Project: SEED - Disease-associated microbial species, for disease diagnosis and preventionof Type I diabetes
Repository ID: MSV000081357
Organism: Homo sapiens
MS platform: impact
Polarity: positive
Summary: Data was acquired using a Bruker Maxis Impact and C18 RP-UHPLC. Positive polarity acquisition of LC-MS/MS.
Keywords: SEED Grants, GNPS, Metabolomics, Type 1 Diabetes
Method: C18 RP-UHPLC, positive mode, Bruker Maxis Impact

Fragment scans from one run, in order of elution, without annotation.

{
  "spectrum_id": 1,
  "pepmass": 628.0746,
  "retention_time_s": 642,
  "msms": [[117.087, 2], [175.128, 1], [226.944, 2], [313.189, 1], [317.163, 12], [318.165, 2], [351.219, 1], [380.237, 2], [389.240, 3], [409.260, 2], [409.757, 1], [438.277, 3], [447.282, 5], [467.298, 3], [496.319, 2], [505.320, 2], [563.360, 2], [621.401, 3], [625.489, 2], [628.073, 100]]
}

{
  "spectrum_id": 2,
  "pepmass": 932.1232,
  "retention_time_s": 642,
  "msms": [[447.281, 1], [679.443, 1], [737.481, 1], [930.615, 10], [932.124, 100]]
}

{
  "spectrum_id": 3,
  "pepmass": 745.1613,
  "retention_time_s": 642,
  "msms": [[226.946, 1], [265.955, 1], [337.098, 1], [409.261, 1], [409.760, 1], [438.276, 1], [438.780, 1], [447.279, 1], [467.300, 1], [467.799, 1], [496.317, 1], [496.824, 1], [505.323, 1], [525.338, 1], [621.394, 1], [679.447, 1], [737.477, 1], [742.574, 1], [743.476, 1], [743.582, 1], [745.163, 100]]
}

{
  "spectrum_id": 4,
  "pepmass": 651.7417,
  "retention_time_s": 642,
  "msms": [[337.097, 84], [338.100, 18], [628.077, 12], [628.408, 10], [628.745, 94], [629.080, 100], [629.414, 66], [629.746, 28], [630.080, 8]]
}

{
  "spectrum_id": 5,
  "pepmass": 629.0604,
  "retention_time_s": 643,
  "msms": [[628.055, 8], [628.388, 8], [628.726, 93], [629.060, 100], [629.395, 63]]
}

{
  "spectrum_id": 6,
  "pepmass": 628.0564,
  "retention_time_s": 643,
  "msms": [[117.085, 3], [186.114, 2], [226.940, 4], [313.181, 2], [317.156, 4], [331.191, 2], [371.224, 2], [380.226, 3], [389.228, 5], [409.246, 5], [409.748, 2], [438.263, 5], [447.268, 9], [448.275, 2], [467.281, 5], [467.786, 2], [496.304, 2], [505.305, 5], [525.318, 3], [563.345, 5], [603.376, 2], [621.385, 6], [622.389, 2], [628.054, 100]]
}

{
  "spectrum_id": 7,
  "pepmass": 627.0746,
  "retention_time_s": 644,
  "msms": [[117.084, 32], [175.123, 31], [216.910, 47], [226.939, 50], [313.180, 28], [317.154, 47], [351.204, 35], [371.219, 30], [380.225, 62], [389.229, 100], [409.246, 60], [438.264, 65], [447.269, 97], [467.286, 44], [467.785, 36], [496.302, 43], [505.305, 69], [563.345, 80], [621.385, 77], [622.386, 33], [625.468, 39]]
}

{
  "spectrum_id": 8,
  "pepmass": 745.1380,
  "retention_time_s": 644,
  "msms": [[158.954, 1], [186.114, 1], [226.940, 2], [265.946, 2], [337.086, 2], [338.089, 1], [389.232, 1], [438.264, 1], [467.277, 1], [496.309, 1], [496.804, 1], [621.383, 1], [628.724, 1], [629.063, 1], [741.473, 1], [741.955, 1], [742.484, 1], [742.547, 1], [743.158, 1], [743.427, 1], [743.547, 1], [745.139, 100]]
}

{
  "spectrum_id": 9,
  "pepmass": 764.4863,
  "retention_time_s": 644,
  "msms": [[117.085, 1], [157.095, 1], [158.955, 1], [216.910, 1], [218.908, 1], [226.939, 2], [389.226, 1], [409.248, 1], [438.267, 1], [438.771, 1], [467.280, 1], [467.780, 1], [496.304, 1], [496.802, 1], [679.431, 1], [693.580, 1], [744.805, 7], [745.136, 8], [745.474, 4], [745.805, 2], [746.145, 1], [761.488, 1], [764.485, 100]]
}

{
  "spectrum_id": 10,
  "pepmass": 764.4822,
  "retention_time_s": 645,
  "msms": [[186.112, 1], [226.938, 3], [351.204, 1], [352.878, 1], [380.226, 1], [389.231, 1], [409.242, 1], [438.265, 1], [447.261, 1], [467.283, 1], [467.785, 1], [496.297, 1], [496.800, 1], [525.330, 1], [554.338, 1], [583.363, 1], [621.383, 1], [737.464, 1], [744.802, 5], [745.138, 6], [745.473, 4], [745.803, 2], [746.138, 1], [761.521, 1], [764.484, 100]]
}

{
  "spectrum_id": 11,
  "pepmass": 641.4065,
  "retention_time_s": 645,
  "msms": [[99.075, 14], [115.067, 14], [117.085, 56], [157.095, 14], [157.114, 23], [175.123, 37], [186.112, 21], [215.136, 17], [233.160, 23], [313.179, 50], [331.188, 40], [351.203, 17], [371.218, 22], [380.225, 23], [389.227, 82], [390.231, 20], [409.243, 35], [438.263, 21], [438.764, 23], [445.256, 13], [447.267, 96], [448.268, 32], [467.282, 22], [467.781, 13], [496.304, 16], [503.292, 13], [505.305, 97], [506.309, 27], [561.330, 18], [563.341, 98], [564.346, 35], [619.369, 18], [621.379, 100], [622.384, 41], [639.350, 14], [641.402, 13]]
}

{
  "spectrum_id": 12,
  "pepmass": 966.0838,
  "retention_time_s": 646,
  "msms": [[931.084, 3], [931.591, 100], [932.094, 92], [932.593, 55], [933.095, 25], [933.597, 8]]
}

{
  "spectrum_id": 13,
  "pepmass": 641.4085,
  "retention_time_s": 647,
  "msms": [[117.084, 39], [157.094, 19], [157.113, 10], [175.122, 24], [186.114, 17], [233.162, 15], [313.181, 35], [317.155, 10], [331.189, 20], [332.192, 9], [342.200, 12], [351.204, 16], [371.220, 20], [380.222, 21], [389.227, 63], [390.232, 20], [409.242, 34], [429.258, 11], [438.261, 32], [438.767, 16], [445.253, 13], [447.268, 100], [448.271, 20], [467.282, 24], [496.304, 23], [503.291, 16], [505.305, 66], [506.310, 16], [563.344, 55], [564.349, 16], [619.368, 13], [621.384, 83], [622.388, 31], [623.388, 10], [638.395, 10], [639.352, 21]]
}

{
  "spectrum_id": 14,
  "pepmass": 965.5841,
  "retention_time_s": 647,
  "msms": [[931.593, 100], [932.093, 97], [932.596, 64], [933.097, 24], [933.603, 8]]
}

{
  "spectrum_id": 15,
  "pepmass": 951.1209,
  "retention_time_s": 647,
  "msms": [[87.039, 24], [99.075, 20], [115.069, 34], [117.084, 82], [157.095, 75], [175.123, 52], [186.113, 84], [206.129, 27], [215.134, 37], [226.937, 28], [233.162, 57], [235.146, 17], [244.152, 27], [273.176, 23], [313.181, 23], [331.190, 20], [389.230, 79], [447.265, 73], [448.270, 22], [505.306, 78], [506.310, 28], [563.342, 69], [621.384, 62], [622.387, 20], [677.402, 17], [679.418, 100], [680.421, 23], [737.462, 57], [738.464, 35], [795.497, 55], [796.500, 27], [853.535, 31], [854.544, 21], [911.580, 31], [912.575, 18], [917.063, 20]]
}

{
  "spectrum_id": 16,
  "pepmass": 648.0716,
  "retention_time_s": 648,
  "msms": [[337.087, 61], [338.090, 8], [628.728, 100], [629.062, 98], [629.396, 55], [629.732, 21], [630.064, 5], [648.072, 65]]
}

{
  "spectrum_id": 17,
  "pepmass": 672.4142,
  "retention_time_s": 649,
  "msms": [[158.955, 9], [197.964, 2], [216.910, 2], [226.940, 12], [264.256, 4], [265.948, 11], [282.265, 2], [300.273, 3], [333.151, 10], [359.197, 2], [385.212, 7], [403.214, 3], [409.248, 3], [503.289, 3], [628.395, 2], [628.726, 54], [629.063, 57], [629.396, 37], [629.730, 15], [630.076, 3], [634.576, 4], [647.403, 23], [647.735, 19], [648.069, 25], [648.407, 23], [648.700, 3], [648.746, 13], [649.079, 6], [649.418, 3], [652.586, 7], [653.596, 4], [669.398, 3], [669.484, 7], [670.377, 3], [670.471, 4], [672.414, 100]]
}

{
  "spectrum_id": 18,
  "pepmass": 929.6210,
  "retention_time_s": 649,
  "msms": [[99.074, 43], [117.085, 71], [157.097, 44], [157.112, 42], [175.124, 57], [186.114, 62], [215.132, 35], [226.944, 31], [233.163, 27], [273.171, 27], [331.192, 33], [389.228, 53], [447.269, 100], [505.310, 82], [563.343, 64], [564.358, 37], [621.380, 81], [622.389, 32], [679.427, 78], [680.429, 47], [737.462, 78], [738.464, 49], [795.495, 45], [796.505, 35], [853.539, 58], [854.542, 26], [912.583, 27], [927.523, 23], [927.599, 22], [929.627, 44]]
}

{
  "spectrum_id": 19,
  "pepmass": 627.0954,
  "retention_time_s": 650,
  "msms": [[117.087, 39], [158.960, 42], [186.121, 37], [216.917, 58], [226.947, 95], [313.191, 43], [351.218, 34], [380.239, 56], [389.241, 79], [409.256, 79], [438.278, 54], [438.781, 49], [447.285, 100], [467.298, 46], [496.317, 49], [505.326, 86], [563.362, 69], [621.407, 69], [622.404, 37]]
}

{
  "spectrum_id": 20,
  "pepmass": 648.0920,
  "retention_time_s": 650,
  "msms": [[337.097, 24], [338.100, 3], [628.747, 35], [629.080, 33], [629.415, 19], [629.750, 7], [630.085, 2], [648.092, 100]]
}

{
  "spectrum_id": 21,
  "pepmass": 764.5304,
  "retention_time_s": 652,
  "msms": [[226.952, 1], [409.266, 1], [438.289, 1], [447.300, 1], [467.310, 1], [496.332, 1], [496.835, 1], [525.351, 1], [554.376, 1], [679.464, 1], [744.854, 1], [745.180, 1], [745.511, 1], [764.530, 100]]
}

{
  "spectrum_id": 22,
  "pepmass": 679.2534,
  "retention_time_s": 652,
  "msms": [[226.951, 3], [337.106, 51], [338.108, 10], [365.138, 100], [366.141, 21], [367.138, 3], [647.771, 3], [677.446, 3]]
}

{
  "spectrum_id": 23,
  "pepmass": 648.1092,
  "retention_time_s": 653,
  "msms": [[337.106, 11], [338.108, 1], [628.761, 5], [629.096, 5], [629.430, 2], [629.762, 1], [648.110, 100]]
}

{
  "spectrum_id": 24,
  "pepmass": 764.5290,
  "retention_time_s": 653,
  "msms": [[226.952, 1], [409.270, 1], [438.289, 1], [447.294, 1], [467.307, 1], [496.331, 1], [525.351, 1], [554.372, 1], [621.415, 1], [679.459, 1], [744.846, 1], [745.184, 1], [764.530, 100]]
}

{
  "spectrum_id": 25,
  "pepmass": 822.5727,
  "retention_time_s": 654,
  "msms": [[157.104, 1], [226.952, 1], [244.169, 1], [351.224, 1], [389.254, 1], [409.272, 1], [438.288, 1], [447.284, 1], [467.312, 1], [467.813, 1], [496.332, 1], [496.836, 1], [525.352, 1], [525.852, 1], [554.372, 1], [554.869, 1], [612.415, 1], [641.440, 1], [764.195, 1], [764.539, 1], [820.573, 1], [822.572, 100]]
}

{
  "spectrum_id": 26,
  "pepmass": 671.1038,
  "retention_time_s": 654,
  "msms": [[226.954, 7], [265.964, 5], [628.766, 4], [629.096, 5], [647.437, 24], [647.774, 21], [648.109, 100], [648.445, 89], [648.779, 52], [649.112, 26], [649.448, 11]]
}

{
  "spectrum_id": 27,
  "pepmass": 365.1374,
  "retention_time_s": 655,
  "msms": [[90.976, 51], [105.033, 3], [158.964, 33], [226.953, 17], [243.100, 6], [365.137, 100]]
}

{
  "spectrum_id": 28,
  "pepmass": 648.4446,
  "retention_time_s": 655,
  "msms": [[337.106, 6], [338.111, 1], [389.254, 1], [628.765, 1], [629.096, 1], [629.433, 1], [648.444, 100]]
}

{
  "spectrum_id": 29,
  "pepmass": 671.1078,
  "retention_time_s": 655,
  "msms": [[226.953, 4], [647.441, 20], [647.774, 21], [648.111, 100], [648.445, 98], [648.779, 74], [649.115, 33], [649.447, 11]]
}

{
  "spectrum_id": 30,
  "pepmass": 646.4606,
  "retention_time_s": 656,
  "msms": [[117.092, 17], [313.202, 13], [317.174, 12], [337.105, 100], [380.247, 14], [380.747, 12], [389.253, 18], [409.270, 28], [438.291, 22], [447.297, 33], [467.311, 28], [505.333, 34], [525.355, 14], [563.378, 19], [621.418, 23], [622.422, 13], [628.766, 15], [629.098, 21], [643.491, 18]]
}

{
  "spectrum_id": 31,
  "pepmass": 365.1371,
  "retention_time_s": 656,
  "msms": [[90.977, 55], [105.037, 3], [158.966, 27], [226.952, 15], [243.102, 5], [365.137, 100]]
}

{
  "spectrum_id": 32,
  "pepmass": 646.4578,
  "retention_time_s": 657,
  "msms": [[117.091, 20], [186.126, 23], [313.200, 14], [317.174, 18], [337.106, 100], [380.248, 27], [389.254, 27], [409.268, 36], [409.773, 16], [438.292, 27], [447.294, 44], [467.311, 29], [496.331, 27], [505.337, 32], [554.376, 18], [563.378, 23], [621.421, 32], [622.425, 15], [643.489, 14]]
}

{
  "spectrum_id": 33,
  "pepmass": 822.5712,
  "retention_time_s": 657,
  "msms": [[226.952, 2], [380.251, 1], [409.269, 1], [438.288, 1], [467.309, 1], [467.815, 1], [496.332, 1], [496.835, 1], [525.358, 1], [525.854, 1], [554.373, 1], [554.871, 1], [583.390, 1], [583.897, 1], [612.413, 1], [764.203, 1], [764.527, 1], [764.862, 1], [795.546, 1], [822.572, 100]]
}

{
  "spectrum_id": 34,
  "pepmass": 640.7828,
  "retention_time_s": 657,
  "msms": [[117.091, 5], [175.133, 4], [226.953, 5], [313.205, 4], [317.173, 6], [342.222, 3], [351.225, 6], [380.248, 13], [380.748, 4], [389.250, 10], [409.265, 8], [409.770, 5], [429.288, 3], [438.291, 17], [438.790, 7], [439.299, 4], [447.298, 13], [448.301, 4], [467.310, 9], [467.813, 5], [496.329, 8], [496.834, 5], [505.335, 7], [525.351, 9], [554.373, 5], [554.875, 4], [563.375, 4], [603.412, 4], [621.417, 5], [623.093, 4], [623.436, 5], [638.093, 80], [638.430, 100], [638.760, 54], [638.956, 7], [639.099, 29]]
}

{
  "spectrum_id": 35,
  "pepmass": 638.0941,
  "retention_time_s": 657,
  "msms": [[90.977, 9], [117.090, 7], [157.104, 5], [158.965, 29], [175.133, 4], [186.124, 4], [216.921, 3], [226.952, 55], [227.956, 4], [313.200, 6], [331.214, 4], [351.231, 4], [362.932, 4], [371.243, 8], [380.249, 10], [389.252, 9], [400.261, 5], [409.266, 11], [409.772, 6], [429.280, 5], [438.289, 10], [447.294, 14], [466.305, 3], [467.312, 9], [467.815, 4], [495.323, 4], [496.329, 11], [505.340, 6], [506.339, 3], [525.353, 10], [525.856, 4], [563.381, 6], [621.425, 5], [623.096, 5], [623.423, 6], [638.096, 100]]
}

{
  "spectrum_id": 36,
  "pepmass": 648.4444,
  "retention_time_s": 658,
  "msms": [[337.106, 2], [648.445, 100]]
}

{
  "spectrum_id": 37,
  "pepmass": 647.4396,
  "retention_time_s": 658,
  "msms": [[313.199, 3], [337.105, 20], [338.109, 3], [351.226, 2], [380.246, 2], [389.249, 4], [409.269, 4], [438.289, 5], [438.794, 2], [447.296, 5], [467.313, 4], [496.332, 4], [505.334, 5], [525.351, 2], [563.372, 3], [621.417, 5], [647.438, 100]]
}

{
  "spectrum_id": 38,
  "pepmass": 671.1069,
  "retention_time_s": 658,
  "msms": [[647.438, 6], [647.776, 7], [648.110, 93], [648.445, 100], [648.779, 66], [649.115, 27], [649.446, 10]]
}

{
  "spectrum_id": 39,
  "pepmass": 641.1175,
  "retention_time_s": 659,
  "msms": [[117.091, 10], [157.104, 9], [175.134, 11], [233.176, 7], [313.200, 9], [331.212, 11], [342.224, 8], [351.227, 9], [371.240, 10], [380.243, 15], [380.748, 9], [389.254, 25], [390.259, 7], [400.262, 7], [409.270, 25], [409.771, 11], [438.291, 33], [438.791, 13], [447.294, 21], [467.309, 19], [467.816, 11], [496.332, 15], [496.835, 8], [505.336, 14], [525.354, 19], [525.857, 9], [554.372, 9], [563.375, 7], [603.403, 7], [621.419, 10], [638.094, 100], [638.431, 98], [638.763, 57], [638.959, 8], [639.099, 31], [639.384, 8]]
}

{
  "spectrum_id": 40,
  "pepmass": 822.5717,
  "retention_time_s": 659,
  "msms": [[117.092, 1], [158.962, 1], [226.952, 1], [409.276, 1], [438.285, 1], [438.788, 1], [447.296, 1], [467.312, 1], [485.396, 1], [496.328, 1], [525.859, 1], [554.370, 1], [554.877, 1], [612.413, 1], [764.195, 1], [764.532, 1], [764.865, 1], [795.550, 1], [822.572, 100]]
}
